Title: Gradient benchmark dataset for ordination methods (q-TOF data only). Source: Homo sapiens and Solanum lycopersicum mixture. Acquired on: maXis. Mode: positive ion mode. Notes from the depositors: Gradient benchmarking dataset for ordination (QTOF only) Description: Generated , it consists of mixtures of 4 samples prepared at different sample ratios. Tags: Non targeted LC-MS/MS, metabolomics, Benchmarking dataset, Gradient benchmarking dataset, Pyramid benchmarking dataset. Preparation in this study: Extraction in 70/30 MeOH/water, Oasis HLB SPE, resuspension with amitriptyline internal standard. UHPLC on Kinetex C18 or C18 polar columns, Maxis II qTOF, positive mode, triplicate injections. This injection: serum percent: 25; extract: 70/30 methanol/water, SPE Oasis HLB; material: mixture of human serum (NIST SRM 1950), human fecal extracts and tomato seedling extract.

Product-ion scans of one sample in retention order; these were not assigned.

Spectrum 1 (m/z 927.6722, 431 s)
335.189	999
353.199	886
595.400	292
354.202	201
371.209	188
336.191	183
613.411	176
317.179	162
596.403	149
631.422	125
614.415	74
632.427	50
337.194	39
372.217	39
358.203	34
318.184	33

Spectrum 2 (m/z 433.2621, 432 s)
145.061	999
331.225	809
280.264	477
165.093	452
106.051	445
355.224	389
373.233	319
295.153	280
116.035	253
281.264	250
332.229	233
233.227	169
161.134	161
251.236	155
160.099	132
326.270	129
221.083	126
109.100	126

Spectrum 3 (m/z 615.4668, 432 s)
319.223	999
320.228	238
301.212	229
335.185	63
353.197	54
337.223	42
302.215	41
343.221	41
321.232	35

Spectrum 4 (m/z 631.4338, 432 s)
335.189	999
353.199	594
317.180	198
336.189	173
354.202	106
333.240	103
319.225	66
320.224	46
353.152	42
318.188	39

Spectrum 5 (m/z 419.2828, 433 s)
335.190	999
384.332	421
353.198	418
165.091	269
401.350	265
339.216	237
385.327	225
184.074	205
121.102	172
359.259	171
336.192	166
206.157	146
317.179	145
134.054	134
317.237	132
138.089	131
135.117	117
149.129	117

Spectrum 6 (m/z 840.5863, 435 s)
544.333	999
485.264	795
146.982	450
545.335	303
486.267	199
339.288	183
340.292	64
104.105	51
487.268	48
86.095	46
361.271	46
485.198	44
531.295	44
544.264	43
546.330	38
467.173	34
547.298	31

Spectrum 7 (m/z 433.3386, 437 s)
289.216	999
189.165	467
283.242	459
301.254	321
187.149	279
147.117	253
213.166	234
253.191	228
290.219	219
254.199	211
397.305	203
161.131	202
107.087	184
135.115	178
271.202	173
173.132	172
199.146	156
123.080	154

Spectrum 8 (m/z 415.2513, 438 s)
313.213	999
314.216	315
337.213	208
145.101	169
355.227	157
135.118	120
159.119	113
175.112	111
397.309	100
119.082	91
121.063	86
183.124	84
187.150	84
269.186	84
338.213	79
161.100	79
107.085	76
111.076	76

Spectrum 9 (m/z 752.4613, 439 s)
308.091	999
179.050	539
165.091	339
233.058	165
309.094	116
162.022	109
427.355	71
310.088	55
166.095	43
180.049	38
291.062	32
130.049	31

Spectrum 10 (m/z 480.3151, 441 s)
339.288	999
165.092	430
340.292	244
308.293	224
309.299	68
166.095	62
265.255	47
205.121	42
216.061	41
98.983	34
155.010	34

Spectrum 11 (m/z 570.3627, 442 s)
184.074	999
475.214	284
476.224	135
185.075	134
104.108	85
570.357	69
125.002	67
491.173	61
409.243	57
246.993	54
339.211	53
457.194	53
317.208	49
518.238	46
332.959	45
476.174	45
155.074	43

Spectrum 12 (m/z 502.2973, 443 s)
459.248	999
339.285	610
337.273	338
460.255	320
195.001	188
441.241	144
379.278	140
475.212	124
502.295	122
500.336	121
500.380	106
120.968	102
340.297	96
338.277	94
499.378	89
176.991	84
190.967	83
461.249	80

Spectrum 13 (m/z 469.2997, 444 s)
155.012	999
98.985	385
205.160	142
173.020	113
156.013	101
189.131	100
201.163	95
189.164	79
149.099	79
187.146	78
150.102	76
193.159	72
133.104	68
175.146	66
163.146	59
229.047	57
109.099	52
147.115	48

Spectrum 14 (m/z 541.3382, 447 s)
485.262	999
104.108	344
146.983	219
339.288	212
144.082	101
504.344	100
184.074	83
486.267	78
475.211	69
379.309	40
339.220	39
505.351	30

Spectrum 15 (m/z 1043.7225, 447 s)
522.353	999
523.357	256
184.074	204
104.107	94
504.342	49
524.359	45

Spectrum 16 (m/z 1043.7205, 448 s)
522.353	999
523.357	249
184.074	205
104.108	96
504.343	53
524.358	46

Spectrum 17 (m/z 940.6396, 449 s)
544.335	999
485.262	550
545.337	284
104.108	242
522.353	217
486.265	139
184.075	66
523.359	52
546.341	41

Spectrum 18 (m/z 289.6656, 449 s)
256.003	999
184.074	856
214.940	719
240.101	315
125.000	281
181.024	267
231.931	260
188.924	251
237.995	222
270.966	215
274.010	202
206.934	184
104.109	165
196.932	154
252.956	152
258.005	144
232.954	133
135.117	127

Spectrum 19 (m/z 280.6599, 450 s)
184.074	999
104.107	567
216.979	539
190.965	468
228.980	288
198.969	234
172.951	215
136.933	206
112.991	198
154.943	195
124.999	189
131.001	159
149.014	144
180.960	126
192.956	115
86.097	96
210.971	93
167.021	89

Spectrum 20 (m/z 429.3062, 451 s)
411.288	999
267.175	481
393.278	414
285.185	360
229.159	337
173.096	308
315.233	295
185.133	224
412.291	218
165.128	210
109.065	210
181.124	201
297.221	182
199.150	181
295.207	166
107.086	155
268.179	149
147.118	148

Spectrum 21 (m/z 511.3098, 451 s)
339.288	999
340.292	219
184.074	217
155.011	127
98.985	85
173.023	74
135.116	39
265.249	37
341.296	30

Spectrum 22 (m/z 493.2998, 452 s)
184.075	999
339.288	597
155.011	564
98.986	305
451.272	236
340.289	168
165.091	160
135.120	158
121.101	154
339.221	148
104.105	138
149.133	138
125.000	137
469.284	136
107.088	135
265.254	111
95.091	105
137.050	103

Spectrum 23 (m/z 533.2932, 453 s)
195.003	999
339.289	612
356.291	430
533.287	411
176.992	334
514.434	253
357.301	196
269.038	158
340.292	131
441.238	125
197.168	109
459.247	88
515.275	69
515.444	62
516.453	62
107.088	58
358.304	54
217.053	54

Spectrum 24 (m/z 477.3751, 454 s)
144.082	999
381.327	958
399.336	459
165.093	383
348.288	368
142.090	269
445.341	225
382.322	205
400.328	190
184.073	184
149.096	161
446.339	111
84.080	101
383.332	99
354.313	91
339.296	90
419.284	90
191.104	86

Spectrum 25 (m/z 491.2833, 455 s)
176.993	999
251.033	759
195.003	477
202.055	174
156.049	157
219.079	151
246.992	130
399.226	118
165.097	116
149.098	104
417.243	99
158.979	94
208.067	80
196.057	78
159.113	77
116.073	77
137.132	71
339.294	68

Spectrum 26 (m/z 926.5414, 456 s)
484.222	999
371.136	859
597.308	557
668.338	280
456.227	262
485.218	248
343.140	240
183.151	193
143.119	186
372.142	169
739.370	164
598.305	158
211.146	151
171.115	150
810.415	140
203.139	139
274.086	133
359.228	122

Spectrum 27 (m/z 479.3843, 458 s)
165.093	999
205.122	462
231.137	353
184.074	234
203.108	171
104.109	156
191.108	154
135.079	136
163.114	127
149.096	125
189.093	110
155.013	109
139.080	102
137.096	100
144.086	91
125.002	90
175.111	88
137.130	80

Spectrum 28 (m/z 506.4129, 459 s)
104.107	999
132.103	383
184.074	315
503.348	50
355.205	48
203.187	33

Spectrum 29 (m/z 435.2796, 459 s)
255.213	999
273.221	571
195.063	387
137.060	249
256.215	198
177.094	183
147.119	153
375.245	152
173.134	149
274.231	139
415.329	127
161.137	126
109.106	118
213.168	105
133.102	100
175.153	91
98.977	87
139.041	87

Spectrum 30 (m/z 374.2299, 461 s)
130.065	999
245.166	864
257.163	571
241.130	352
227.118	293
131.069	184
229.162	160
213.142	110
246.160	107
258.168	105
228.137	95
226.110	73
279.980	69
117.058	67
120.083	64
201.059	62
247.930	59
217.168	55

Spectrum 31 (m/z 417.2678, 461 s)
137.061	999
357.236	802
415.236	684
313.212	469
337.205	465
149.132	344
149.099	340
165.093	333
191.106	319
151.077	305
177.092	301
253.192	293
315.228	293
355.224	268
338.206	266
137.096	233
204.108	227
135.119	222

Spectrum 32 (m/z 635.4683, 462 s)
355.215	999
337.205	570
356.220	172
338.206	111
261.098	95
339.193	76
319.197	63
321.235	37
373.223	34
378.233	32

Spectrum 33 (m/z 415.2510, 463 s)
313.216	999
357.240	888
355.210	737
337.204	464
147.120	229
358.246	219
121.104	204
149.099	201
161.131	197
205.161	187
95.088	186
145.103	181
163.152	175
261.110	169
319.200	164
338.215	156
109.069	150
105.075	148

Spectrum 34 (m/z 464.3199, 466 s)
292.300	999
310.312	335
293.304	216
390.280	120
189.129	88
155.009	65
109.104	64
311.315	55
98.984	54
98.098	44
159.120	44
163.147	41
293.215	40
95.085	38
112.108	35
182.195	31

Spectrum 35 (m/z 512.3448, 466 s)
184.074	999
136.040	592
494.326	302
339.288	217
341.282	201
104.108	183
161.134	181
236.093	125
323.269	119
177.127	118
149.132	113
215.178	109
154.050	105
163.149	104
135.118	103
147.119	100
121.103	96
185.077	91

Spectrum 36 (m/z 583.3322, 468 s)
155.011	999
558.014	197
341.305	189
109.100	121
342.305	111
98.985	105
104.102	95
184.074	90
156.018	75
429.316	67
565.325	57
95.087	56
297.132	55
317.062	50
79.057	48
475.993	45
269.082	44
240.114	42

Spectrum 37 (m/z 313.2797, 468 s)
121.101	999
107.087	901
91.055	798
93.071	760
95.086	732
105.071	654
133.101	596
109.102	574
135.119	548
119.085	459
147.117	341
123.116	245
149.131	223
81.072	199
161.131	197
97.065	180
259.241	162
111.083	140

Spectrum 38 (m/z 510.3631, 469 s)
184.074	999
104.108	382
236.093	120
341.284	86
125.001	85
494.326	80
185.077	79
508.375	72
135.117	69
154.051	67
323.272	64
177.128	57
121.103	56
136.041	56
163.149	51
149.134	51
189.164	42
163.113	39

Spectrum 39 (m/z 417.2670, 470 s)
315.231	999
357.238	430
339.230	399
137.060	277
370.309	260
316.234	174
135.116	123
149.135	108
177.093	99
131.087	83
415.249	82
107.086	70
341.283	69
358.239	66
149.098	65
219.174	60
387.335	58
195.139	57

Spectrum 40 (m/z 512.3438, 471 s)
184.074	999
494.325	806
236.093	671
341.281	632
177.129	501
135.119	442
136.040	398
323.272	353
149.133	347
189.164	327
495.328	288
154.051	288
161.132	286
191.147	286
163.148	284
218.083	267
250.109	263
147.116	239

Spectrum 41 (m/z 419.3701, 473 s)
370.310	999
417.264	283
371.314	261
387.333	165
357.235	133
159.121	101
201.163	88
109.101	80
369.195	77
388.337	74
170.933	73
370.258	70
107.085	66
187.148	65
203.141	63
227.177	60
178.089	59
122.062	57

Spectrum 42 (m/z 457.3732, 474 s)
165.095	999
203.182	458
235.169	433
221.193	367
187.146	341
439.356	331
337.202	325
166.095	323
175.145	320
201.163	317
107.087	310
119.086	292
135.118	290
189.170	276
215.180	274
121.104	264
137.057	264
177.166	248

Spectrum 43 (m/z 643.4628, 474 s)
317.208	999
349.235	195
318.212	169
319.210	52
367.155	45
343.215	40

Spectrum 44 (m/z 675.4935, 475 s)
349.233	999
350.237	156
339.187	147
379.170	106
337.199	76
369.194	75
351.197	72
366.200	62
343.225	60
337.164	59
317.212	54
622.027	54
264.271	53
277.213	52
228.009	49
319.196	48
213.948	47
317.190	47

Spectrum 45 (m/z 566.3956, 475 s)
165.092	999
166.095	124
427.355	105
205.122	70
151.077	41
428.362	40
177.093	35

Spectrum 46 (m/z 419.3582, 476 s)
417.259	999
357.240	369
370.309	320
133.102	162
137.061	144
339.227	108
149.131	94
315.228	90
147.117	87
107.085	73
383.328	73
177.096	69
156.078	69
161.134	67
241.197	65
365.322	65
371.315	63
387.337	60

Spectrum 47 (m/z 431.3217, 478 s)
269.192	999
287.199	944
251.183	810
139.076	413
241.197	322
133.101	319
288.206	314
145.102	312
121.066	301
149.136	284
270.194	274
161.133	262
236.158	241
195.119	239
411.301	206
146.107	181
107.086	177
159.114	173

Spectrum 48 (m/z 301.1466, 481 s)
299.352	999
298.346	173
187.226	105
159.195	90
151.008	87
158.199	87
186.215	82
215.019	68
272.092	67
88.077	62
95.089	61
253.053	52
81.072	51
225.751	49

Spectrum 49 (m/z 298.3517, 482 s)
186.222	999
158.192	747
187.226	176
156.174	159
109.105	135
278.252	103
159.194	101
184.210	86
251.266	58
222.163	56

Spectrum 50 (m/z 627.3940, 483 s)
301.140	999
624.034	831
349.234	713
625.033	216
302.143	209
542.012	110
335.253	76
350.211	72
347.245	71
480.002	71
622.031	71
337.200	70
625.272	69
348.284	68
415.968	60
560.022	60
331.953	58
197.068	56

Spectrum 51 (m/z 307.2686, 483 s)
149.097	999
109.102	419
95.086	254
150.102	148
121.102	143
123.118	138
107.086	136
149.132	132
96.089	127
135.118	110
119.086	99
163.149	97
93.072	86
91.055	77
145.104	77
105.073	71
137.134	71
147.119	68

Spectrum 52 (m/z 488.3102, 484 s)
388.247	999
370.240	961
352.226	801
166.053	721
371.239	371
153.042	350
353.229	241
148.040	216
180.071	211
389.248	164
192.063	141
119.087	139
136.042	134
217.196	128
174.057	126
167.057	119
370.195	118
204.070	118

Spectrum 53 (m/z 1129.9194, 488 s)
359.294	999
360.297	249
341.283	149
323.273	50
195.139	37
342.286	34
209.154	31
249.186	31
263.201	30

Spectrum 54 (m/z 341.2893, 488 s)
323.271	999
213.163	874
161.134	604
227.180	533
109.103	515
105.069	490
119.087	487
187.146	480
159.118	438
147.117	408
133.103	380
199.148	371
107.086	338
185.134	335
135.119	321
241.198	318
215.179	311
341.285	287

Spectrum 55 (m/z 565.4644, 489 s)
359.295	999
149.133	358
360.298	262
195.137	260
135.118	258
249.185	252
163.149	247
263.201	194
121.101	186
323.274	176
341.284	157
109.102	152
209.154	138
203.180	128
245.230	124
177.166	120
175.150	120
189.167	113

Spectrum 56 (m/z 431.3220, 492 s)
273.221	999
255.211	939
384.323	699
401.351	658
299.239	510
161.134	504
147.117	401
187.149	369
395.294	335
429.317	296
413.301	294
159.118	289
173.134	271
289.216	233
185.133	207
133.102	200
281.229	188
109.099	162

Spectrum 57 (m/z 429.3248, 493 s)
429.319	999
115.038	265
161.133	250
151.077	208
289.217	201
147.116	107
271.203	99
267.174	93
159.120	92
411.295	92
393.279	85
229.160	82
149.097	77
299.241	77
163.113	76
143.086	74
187.150	73
149.132	70

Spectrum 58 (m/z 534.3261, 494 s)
534.319	999
184.076	78
516.317	59
149.021	38
531.296	31
412.235	26
532.273	25
531.346	25
149.132	24
297.214	23
341.295	23
301.177	23
532.382	23
251.029	20
125.004	20
104.106	19
433.239	19
165.099	19

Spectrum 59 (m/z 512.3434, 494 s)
494.325	999
341.284	547
236.092	445
323.274	436
177.128	331
495.328	319
149.133	274
135.118	258
154.051	227
163.150	203
191.144	174
136.040	166
318.169	156
189.165	149
342.287	146
121.101	142
218.082	138
161.134	137

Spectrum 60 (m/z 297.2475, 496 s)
147.118	999
105.071	477
119.088	363
145.103	341
121.102	312
107.087	261
95.086	249
135.119	228
165.128	195
91.055	183
93.070	168
163.113	159
131.084	140
109.103	138
81.070	129
181.158	121
159.115	97
243.212	93
